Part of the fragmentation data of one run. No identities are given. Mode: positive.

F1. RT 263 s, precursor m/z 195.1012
(195.1037,100),(135.0801,73),
(154.0625,58),(133.1036,44),
(133.0651,43),(163.0732,39),
(164.0819,38),(155.0665,36),
(123.0403,30),(167.1048,30)

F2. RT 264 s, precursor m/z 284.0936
(284.0913,100),(240.0615,85),
(226.0462,37),(268.1418,36),
(112.1161,23),(148.1225,22),
(223.2059,22),(270.0692,22),
(169.0843,21),(267.1986,18)

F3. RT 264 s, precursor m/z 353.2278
(353.2290,100),(351.2264,18),
(167.1046,18),(203.1426,16),
(259.2127,15),(173.1174,14),
(235.1254,14),(307.2476,12),
(302.2259,12),(127.0707,11)

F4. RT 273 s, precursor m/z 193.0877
(170.9923,100),(163.0726,97),
(135.0770,79),(119.0493,70),
(175.1521,63),(161.0570,46),
(150.0912,32)

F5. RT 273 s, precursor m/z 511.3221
(511.3248,100),(81.0727,24),
(100.0564,21),(79.0538,19),
(145.0609,19),(93.0716,17),
(97.0625,17),(137.0644,17),
(509.3033,16),(201.1191,16)

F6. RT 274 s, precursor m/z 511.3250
(511.3264,100),(387.0107,20),
(149.0982,19),(93.0371,19),
(274.0732,18),(309.1678,18),
(183.1167,17),(389.1882,17),
(150.0840,16),(473.3038,16)

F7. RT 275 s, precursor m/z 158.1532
(158.1519,100),(102.0919,28),
(139.1086,15),(87.5370,2)

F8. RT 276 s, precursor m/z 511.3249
(511.3230,100),(358.2041,21),
(131.0958,20),(213.7854,19),
(488.2420,19),(441.1252,18),
(123.0845,18),(201.1531,18),
(285.2064,17),(206.1104,17)

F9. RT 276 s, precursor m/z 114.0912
(114.0931,100),(103.5081,42)

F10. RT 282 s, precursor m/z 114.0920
(114.0911,100),(93.5113,22)

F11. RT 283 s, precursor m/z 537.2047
(177.0543,100),(323.2077,76),
(437.2457,63),(410.2194,59),
(509.3062,59),(127.0819,59),
(98.0580,54),(176.1022,52),
(235.0859,52),(193.1033,50)

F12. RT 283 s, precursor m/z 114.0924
(114.0924,100),(94.0657,17)

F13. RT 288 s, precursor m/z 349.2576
(157.1241,100),(99.0804,80),
(117.0934,78),(207.0575,49),
(159.1453,46),(91.0592,46),
(235.0829,41),(115.0740,39),
(169.0947,39),(247.0678,39)

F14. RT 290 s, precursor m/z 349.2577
(157.1217,100),(99.0816,86),
(349.2560,73),(287.0926,67),
(135.0515,55),(81.0745,54),
(184.1294,48),(195.1280,48),
(101.0991,48),(159.1277,45)

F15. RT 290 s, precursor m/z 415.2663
(415.2682,100),(413.2706,14),
(337.1655,13),(192.0715,12),
(399.1219,11),(143.0874,10),
(310.2765,10),(177.0501,10),
(233.0723,10),(223.0900,9)

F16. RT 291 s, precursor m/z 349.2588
(99.0823,100),(157.1227,59),
(349.2638,43),(221.0104,40),
(327.2339,38),(151.0963,37),
(269.1224,35),(319.1425,33),
(177.0792,32),(216.1636,31)

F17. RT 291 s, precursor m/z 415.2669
(415.2629,100),(215.1447,21),
(130.0824,18),(193.0840,18),
(359.3032,18),(277.0926,16),
(111.0849,16),(374.1462,16),
(115.0526,15),(171.1014,15)

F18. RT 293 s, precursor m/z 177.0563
(149.0231,100),(121.0287,38),
(159.1202,26),(106.0374,23),
(150.0280,11),(104.1279,11),
(116.0742,8),(149.0482,6)

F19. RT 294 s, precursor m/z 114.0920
(114.0923,100),(113.6241,11),
(114.1481,8),(114.1885,5)

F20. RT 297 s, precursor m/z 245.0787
(245.0819,100),(231.0854,39),
(237.0920,32),(172.1561,29),
(227.1953,29),(144.9793,28),
(226.0780,25),(203.0714,25),
(243.2141,24),(127.0281,23)

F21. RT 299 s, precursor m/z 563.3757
(563.3746,100),(561.3594,12),
(345.1627,11),(461.1676,11),
(473.8739,10),(265.1937,9),
(543.0440,9),(193.0976,9),
(212.1516,9),(121.0657,9)

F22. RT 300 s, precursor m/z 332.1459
(246.1037,100),(332.1445,68),
(231.0772,56),(222.0719,54),
(237.0950,29),(218.0241,26),
(239.0902,22),(311.0823,21),
(222.1585,21),(317.1191,19)

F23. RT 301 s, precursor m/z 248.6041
(194.0941,100),(246.0994,66),
(237.0919,21),(209.1203,21),
(95.0865,20),(177.0944,20),
(216.0505,16),(232.0870,14),
(179.0664,14),(187.0465,12)

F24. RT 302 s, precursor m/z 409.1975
(231.0998,100),(232.1024,39),
(407.2537,17),(201.0874,15),
(141.0472,12),(193.0840,11),
(347.1604,9),(349.1783,9),
(399.2530,9),(390.1453,9)

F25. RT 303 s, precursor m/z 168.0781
(168.0775,100),(153.0527,53),
(132.0328,24),(125.0588,24),
(154.0548,22),(158.0311,20),
(158.0586,19),(84.9596,13)

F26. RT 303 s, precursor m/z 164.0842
(164.0848,100),(149.0579,44),
(137.0589,36),(132.0520,26),
(97.9989,19),(117.0335,18),
(134.0691,18),(104.0264,17),
(148.0571,17),(103.0554,16)

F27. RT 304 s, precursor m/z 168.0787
(168.0763,100),(153.0555,65),
(126.9497,41),(120.9848,34),
(138.0692,34),(119.0509,33),
(125.0832,32),(110.0376,31),
(125.0635,29),(84.9614,28)

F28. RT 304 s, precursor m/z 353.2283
(353.2332,100),(350.7961,28),
(343.2229,26),(125.1063,26),
(222.0667,23),(336.3300,23),
(351.2110,23),(334.2296,22),
(212.0851,22),(231.0734,22)

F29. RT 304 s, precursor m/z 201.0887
(95.0877,100),(201.0920,94),
(159.1076,32),(113.9634,30),
(100.1060,25),(110.1106,12)

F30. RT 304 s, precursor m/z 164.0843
(164.0837,100),(118.0465,50),
(79.0537,49),(127.0259,49),
(155.0451,49),(126.0308,49),
(152.9862,48),(136.0282,46),
(128.0272,43),(149.0530,39)

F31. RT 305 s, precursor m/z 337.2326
(337.2374,100),(335.2175,74),
(231.2185,50),(206.0773,46),
(327.8417,44),(335.3171,41),
(319.1957,38),(221.0368,37),
(109.1032,35),(327.6654,33)

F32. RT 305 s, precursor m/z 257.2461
(246.0998,100),(257.2498,59),
(98.0658,56),(253.0879,53),
(231.0945,49),(237.1784,49),
(177.0341,48),(228.9748,47),
(213.0706,45),(125.0618,43)

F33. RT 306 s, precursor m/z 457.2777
(280.2667,100),(457.2766,77),
(455.1678,49),(386.2009,46),
(175.1531,44),(301.1417,44),
(145.0990,35),(387.6712,34),
(109.1032,34),(205.0568,34)

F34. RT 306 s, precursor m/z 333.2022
(333.2032,100),(246.0980,27),
(331.2072,23),(141.0566,22),
(208.9755,22),(257.1013,20),
(105.0732,19),(223.1938,18),
(124.0368,18),(223.0691,18)

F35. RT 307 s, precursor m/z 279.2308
(279.2296,100),(97.1015,63),
(233.0753,63),(84.0567,58),
(123.1196,56),(258.1607,52),
(260.2091,52),(91.0572,52),
(263.2355,51),(151.1500,49)

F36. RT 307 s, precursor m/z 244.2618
(244.2652,100),(226.2530,15),
(199.1277,15),(225.1017,8),
(139.0474,7),(234.1053,7),
(133.0444,7),(157.1028,7),
(172.0986,6),(179.1752,6)

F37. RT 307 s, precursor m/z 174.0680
(109.0109,100),(146.0415,99),
(155.0462,70),(171.0649,60),
(163.0410,58),(135.0353,57),
(119.0520,55),(136.0295,53),
(118.0184,50),(164.0525,47)

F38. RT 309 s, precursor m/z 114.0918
(114.0923,100),(96.0840,11)

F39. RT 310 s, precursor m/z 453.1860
(453.1881,100),(349.2560,13),
(352.7086,11),(145.1205,9),
(133.0603,9),(221.1195,9),
(159.1225,9),(450.1048,8),
(229.1522,8),(271.2004,8)

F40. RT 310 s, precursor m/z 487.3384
(423.3221,100),(451.3356,52),
(147.1167,49),(424.3220,45),
(217.1554,40),(347.2119,38),
(331.0965,37),(281.1711,36),
(282.1419,36),(441.3503,35)

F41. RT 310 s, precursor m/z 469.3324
(451.3234,100),(351.2759,86),
(409.1969,82),(466.2792,81),
(231.1076,74),(267.2242,70),
(260.1769,68),(149.1257,67),
(191.1384,67),(83.0499,65)

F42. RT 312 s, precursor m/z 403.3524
(298.2732,100),(403.3520,28),
(299.2810,17),(365.2322,13),
(80.0520,11),(195.0999,11),
(209.1250,10),(311.0787,10),
(300.2971,10),(175.1189,10)

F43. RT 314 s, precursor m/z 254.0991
(172.0981,100),(254.0993,98),
(87.0465,45),(198.0851,45),
(112.9934,24),(239.0835,21),
(224.1071,18),(121.0975,18),
(177.1691,18),(186.1175,17)

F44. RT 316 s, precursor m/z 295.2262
(295.2219,100),(277.2144,66),
(231.2063,52),(125.0935,43),
(123.0799,35),(147.0837,30),
(259.1230,30),(187.1521,28),
(99.0833,28),(221.1482,27)

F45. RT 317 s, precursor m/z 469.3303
(231.0974,100),(215.1760,74),
(451.3172,70),(189.1602,68),
(109.1026,66),(407.3316,60),
(261.1110,59),(453.3369,59),
(283.2551,58),(201.1627,53)

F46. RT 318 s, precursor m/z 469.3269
(451.3286,100),(453.3465,94),
(183.0876,92),(95.0864,90),
(231.0921,81),(469.3305,68),
(303.1882,66),(261.1113,62),
(259.1805,59),(119.0860,57)

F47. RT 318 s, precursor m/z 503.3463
(501.2885,100),(501.3760,85),
(157.1151,80),(102.0707,63),
(247.1205,63),(501.3297,63),
(215.1270,58),(83.0898,57),
(301.1759,57),(487.3230,54)

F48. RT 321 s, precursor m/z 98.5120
(96.0095,100),(81.5189,71)

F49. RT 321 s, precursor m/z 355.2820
(355.2811,100),(174.1022,25),
(294.1073,25),(237.1048,24),
(135.1253,24),(223.1076,24),
(296.1052,23),(335.0985,23),
(95.0864,22),(184.1346,22)

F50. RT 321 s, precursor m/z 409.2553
(409.2522,100),(253.1668,15),
(306.1786,15),(177.1134,15),
(407.2894,15),(241.0640,12),
(159.1400,12),(365.2093,12),
(185.0476,12),(147.1216,12)

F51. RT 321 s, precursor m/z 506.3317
(504.3531,100),(344.2770,74),
(506.3375,71),(326.2641,60),
(503.3588,51),(327.2789,48),
(439.2500,47),(298.2746,45),
(307.0733,39),(175.1530,38)

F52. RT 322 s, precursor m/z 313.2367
(295.2263,100),(99.0789,97),
(277.2214,73),(137.1341,69),
(296.2559,68),(259.1615,68),
(143.0126,64),(109.1044,62),
(141.0991,60),(149.0602,58)

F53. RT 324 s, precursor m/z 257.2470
(201.0653,100),(246.1091,90),
(161.1376,87),(245.0935,87),
(194.8781,83),(145.1206,80),
(97.0624,76),(216.0496,74),
(109.0866,73),(110.9759,73)

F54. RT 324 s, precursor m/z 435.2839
(435.2836,100),(417.2698,38),
(121.0398,36),(418.2739,24),
(209.1132,17),(379.3144,17),
(119.0894,16),(416.2194,15),
(210.1312,14),(139.0513,14)

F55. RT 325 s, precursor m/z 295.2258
(295.2240,100),(259.2077,46),
(279.2330,39),(109.1036,30),
(277.2169,29),(131.0909,25),
(147.1199,25),(137.1014,25),
(95.0865,24),(165.1648,24)

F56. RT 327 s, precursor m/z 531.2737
(119.0872,100),(531.2715,54),
(415.2158,32),(133.0614,28),
(263.1273,26),(120.0912,21),
(397.2080,18),(416.2105,17),
(135.0815,17),(281.1526,14)

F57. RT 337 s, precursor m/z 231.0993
(172.0963,100),(231.0971,50),
(95.0912,26),(155.0661,22),
(87.0461,22),(109.1012,21),
(168.0827,21),(173.1009,20),
(187.0815,19),(229.2186,17)

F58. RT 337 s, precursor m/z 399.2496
(399.2486,100),(133.0880,40),
(125.0017,30),(231.0669,28),
(85.1007,24),(192.1072,21),
(343.2634,20),(225.0838,16),
(300.1732,16),(279.8960,16)

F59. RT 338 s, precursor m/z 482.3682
(482.3751,100),(157.1226,62),
(389.1484,46),(465.3369,46),
(370.1576,44),(313.0385,43),
(423.3199,43),(183.0761,41),
(283.2568,41),(387.6987,40)

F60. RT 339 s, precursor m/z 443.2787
(443.2819,100),(275.0904,36),
(369.1970,21),(98.9854,18),
(124.9986,18),(163.1146,14),
(357.1019,13),(195.1196,13),
(392.2803,13),(148.1272,13)

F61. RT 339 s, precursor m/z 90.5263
(88.0267,100),(88.5217,43),
(78.9954,40),(88.6601,12)

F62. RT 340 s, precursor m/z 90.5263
(88.0253,100),(79.0184,96),
(90.5298,94),(76.6315,9)

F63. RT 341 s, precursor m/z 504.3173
(342.2646,100),(298.2730,81),
(504.3160,77),(501.3035,65),
(343.2626,51),(502.3340,43),
(280.2578,43),(109.1039,36),
(125.0952,36),(485.3070,35)

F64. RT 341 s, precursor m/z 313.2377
(293.2086,100),(296.2994,100),
(294.2099,97),(311.2535,87),
(294.2441,85),(277.2151,84),
(143.9925,77),(311.1841,75),
(139.1131,73),(163.1198,72)

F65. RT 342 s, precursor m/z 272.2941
(272.2956,100),(254.2840,15),
(231.0992,13),(115.0995,13),
(196.1263,12),(95.0846,12),
(209.1884,11),(106.0701,11),
(253.1703,11),(250.1238,10)

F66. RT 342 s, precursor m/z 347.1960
(347.1939,100),(247.1666,68),
(97.1036,45),(112.1098,42),
(312.1458,41),(328.1300,40),
(307.0458,39),(106.0853,38),
(109.1054,38),(107.0860,37)

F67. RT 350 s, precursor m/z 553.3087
(553.3094,100),(473.3451,40),
(367.1125,20),(551.3347,10),
(335.2234,9),(536.2969,8),
(474.3492,8),(535.2917,7),
(438.2397,6),(411.3032,6)

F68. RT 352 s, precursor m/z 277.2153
(277.2164,100),(95.0845,44),
(121.1034,44),(107.0852,34),
(93.0723,29),(135.1160,27),
(231.2182,22),(178.1281,22),
(105.0741,21),(161.0971,21)

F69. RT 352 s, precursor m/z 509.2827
(509.2841,100),(429.3204,42),
(430.3185,15),(323.0834,13),
(431.3148,6),(324.0894,6),
(451.2124,6),(105.0731,6),
(506.3315,5),(218.1643,5)

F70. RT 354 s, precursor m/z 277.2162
(277.2137,100),(135.1159,40),
(149.0215,38),(109.1011,38),
(167.0322,33),(107.0835,24),
(95.0849,20),(81.0715,20),
(241.1936,20),(221.1254,19)

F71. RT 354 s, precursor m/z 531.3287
(531.3291,100),(124.9998,16),
(453.3383,13),(529.3462,13),
(363.1455,10),(511.3572,10),
(203.1836,8),(257.0753,8),
(435.3246,7),(169.1952,7)

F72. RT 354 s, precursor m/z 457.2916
(457.2924,100),(275.0876,29),
(169.0274,13),(276.0952,11),
(455.3465,11),(89.0587,8),
(133.0898,8),(355.2837,6),
(125.0001,6),(231.0643,5)

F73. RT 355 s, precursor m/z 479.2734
(479.2733,100),(399.3056,31),
(400.3134,10),(460.3696,5),
(222.1465,5),(279.0609,4),
(381.2849,4),(83.0916,4),
(333.1435,3),(303.2151,3)

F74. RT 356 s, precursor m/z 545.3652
(545.3662,100),(531.3263,9),
(503.3213,5),(543.3330,4),
(268.1156,4),(505.3222,4),
(317.2063,3),(329.2039,3),
(371.2118,3),(223.1464,3)

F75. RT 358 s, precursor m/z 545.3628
(545.3652,100),(169.0285,15),
(531.3218,13),(543.3285,12),
(363.1464,10),(443.3391,9),
(124.9951,8),(172.0936,7),
(139.0521,7),(425.2446,6)

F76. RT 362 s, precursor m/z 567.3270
(567.3263,100),(487.3591,52),
(488.3635,14),(367.1123,13),
(287.1467,6),(565.3065,5),
(549.3256,4),(426.3207,4),
(124.0856,4),(303.1670,4)

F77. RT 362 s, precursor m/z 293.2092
(293.2101,100),(275.2050,56),
(273.0898,37),(83.0881,37),
(276.2065,35),(209.1539,32),
(277.2201,30),(95.0555,29),
(92.0578,29),(231.2024,29)

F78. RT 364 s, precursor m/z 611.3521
(611.3541,100),(531.3869,43),
(411.1377,11),(532.3866,8),
(344.3128,7),(532.4385,6),
(469.3478,5),(533.3911,4),
(442.2233,4),(367.1053,4)

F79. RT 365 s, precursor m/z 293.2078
(293.2057,100),(275.1990,19),
(151.1187,17),(211.1047,16),
(188.0971,14),(192.0383,13),
(247.2039,13),(163.1443,13),
(215.1301,13),(95.0884,13)

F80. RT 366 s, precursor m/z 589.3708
(589.3712,100),(487.3574,49),
(125.0008,28),(169.0244,20),
(488.3668,15),(293.2036,13),
(319.2285,11),(345.1319,11),
(301.1031,10),(257.0868,10)

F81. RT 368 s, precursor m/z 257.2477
(257.2453,100),(228.1437,24),
(129.0912,23),(163.1477,22),
(220.2161,22),(127.1111,21),
(195.1531,21),(239.1206,20),
(103.0771,19),(231.0645,19)

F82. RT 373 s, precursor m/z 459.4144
(354.3372,100),(459.4136,40),
(355.3387,15),(457.2875,13),
(356.3427,6),(310.3107,6),
(456.7622,4),(133.0845,3),
(311.3192,3),(456.2720,2)

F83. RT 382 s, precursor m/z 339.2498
(339.2506,100),(299.1579,3),
(233.1451,3),(111.1226,3),
(214.0555,3),(135.9447,3),
(107.0880,2),(119.0856,2),
(143.0160,2),(225.1494,2)

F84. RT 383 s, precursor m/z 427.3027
(427.3037,100),(133.0865,3),
(177.1082,2),(425.2735,2),
(336.1635,2),(239.1205,2),
(117.0946,2),(217.0947,1),
(309.2815,1),(425.3641,1)

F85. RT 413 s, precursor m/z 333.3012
(151.0981,100),(89.0611,36),
(333.3015,32),(133.0871,21),
(85.1028,20),(127.1492,13),
(113.1338,12),(99.1175,11),
(152.1009,7),(107.0705,3)

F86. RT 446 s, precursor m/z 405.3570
(405.3560,100),(195.1232,94),
(149.0240,73),(89.0616,35),
(151.0963,26),(133.0871,25),
(127.1129,21),(127.1507,18),
(109.1023,18),(134.0892,17)

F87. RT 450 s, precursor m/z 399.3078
(399.3074,100),(382.4051,5),
(397.2979,4),(397.3127,4),
(199.0771,3),(352.3990,3),
(123.0908,3),(173.1329,3),
(233.1904,3),(228.1451,3)

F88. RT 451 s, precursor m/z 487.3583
(487.3593,100),(485.3470,27),
(431.2569,8),(290.1523,3),
(144.0744,3),(467.3792,3),
(484.9168,3),(428.3986,3),
(275.2555,3),(146.0945,3)

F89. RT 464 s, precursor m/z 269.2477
(269.2515,100),(251.2428,99),
(233.2277,76),(163.1614,72),
(181.1606,72),(121.0977,69),
(171.1431,63),(97.1036,62),
(139.1229,62),(95.0846,60)

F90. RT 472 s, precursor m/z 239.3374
(95.1262,100),(109.1467,70),
(81.1057,25),(110.1515,16),
(225.2521,7),(93.1122,6),
(82.1123,6),(161.1997,6),
(223.2095,5),(99.1216,5)

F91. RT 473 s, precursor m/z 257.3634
(103.1215,100),(101.1059,32),
(89.1008,32),(117.1440,26),
(125.1536,26),(131.1651,21),
(95.1282,18),(81.1053,17),
(159.2095,17),(121.1541,16)

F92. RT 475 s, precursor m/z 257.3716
(117.1464,100),(131.1698,87),
(103.1250,63),(135.1793,49),
(89.1082,45),(111.1331,35),
(115.1298,35),(101.1089,34),
(114.1497,34),(119.1014,33)

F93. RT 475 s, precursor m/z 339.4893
(129.1521,100),(135.1801,78),
(121.1596,70),(95.1323,52),
(92.1096,45),(111.1381,44),
(294.8834,42),(107.1365,41),
(297.8033,41),(263.2585,39)

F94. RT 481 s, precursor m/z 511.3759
(399.2509,100),(231.0629,74),
(511.3761,72),(400.2531,33),
(133.0849,17),(169.0253,12),
(125.0007,9),(89.0590,7),
(213.0552,7),(187.0376,7)

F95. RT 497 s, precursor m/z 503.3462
(503.3466,100),(391.2239,65),
(392.2236,23),(311.2565,18),
(501.3415,9),(312.2576,8),
(501.3067,7),(199.1377,7),
(445.2643,6),(393.2135,6)

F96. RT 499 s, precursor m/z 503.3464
(503.3492,100),(391.2238,74),
(392.2252,20),(311.2561,15),
(459.3211,9),(501.3590,9),
(460.3256,5),(501.3084,4),
(312.2620,4),(393.2267,4)

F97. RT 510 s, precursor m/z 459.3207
(459.3242,100),(347.1938,55),
(311.2950,20),(457.3607,17),
(267.2294,15),(348.2011,12),
(109.1022,12),(439.3565,11),
(457.2893,11),(231.1351,9)

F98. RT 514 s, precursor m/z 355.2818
(355.2816,100),(331.3047,10),
(327.2913,9),(176.9733,7),
(113.0759,6),(123.1218,6),
(175.1350,6),(279.3075,6),
(198.1387,5),(313.2073,5)

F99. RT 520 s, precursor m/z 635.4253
(635.4276,100),(443.3342,71),
(523.2980,41),(323.0853,19),
(444.3356,10),(524.2999,6),
(381.2944,6),(226.9519,5),
(324.0962,5),(243.1218,5)

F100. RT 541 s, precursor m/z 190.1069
(190.1059,100),(130.0865,54),
(87.0467,34),(132.0554,16),
(164.0807,14),(172.0852,14),
(108.0570,14),(150.0715,13),
(157.0876,11),(175.1135,11)

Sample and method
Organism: Homo sapiens
MS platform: maXis
Study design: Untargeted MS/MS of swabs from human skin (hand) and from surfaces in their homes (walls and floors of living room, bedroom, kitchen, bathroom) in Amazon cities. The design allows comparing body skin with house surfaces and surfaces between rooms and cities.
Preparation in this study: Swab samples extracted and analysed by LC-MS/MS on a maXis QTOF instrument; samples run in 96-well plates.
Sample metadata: material: skin of right hand
Project: Amazon skin and environmental samples
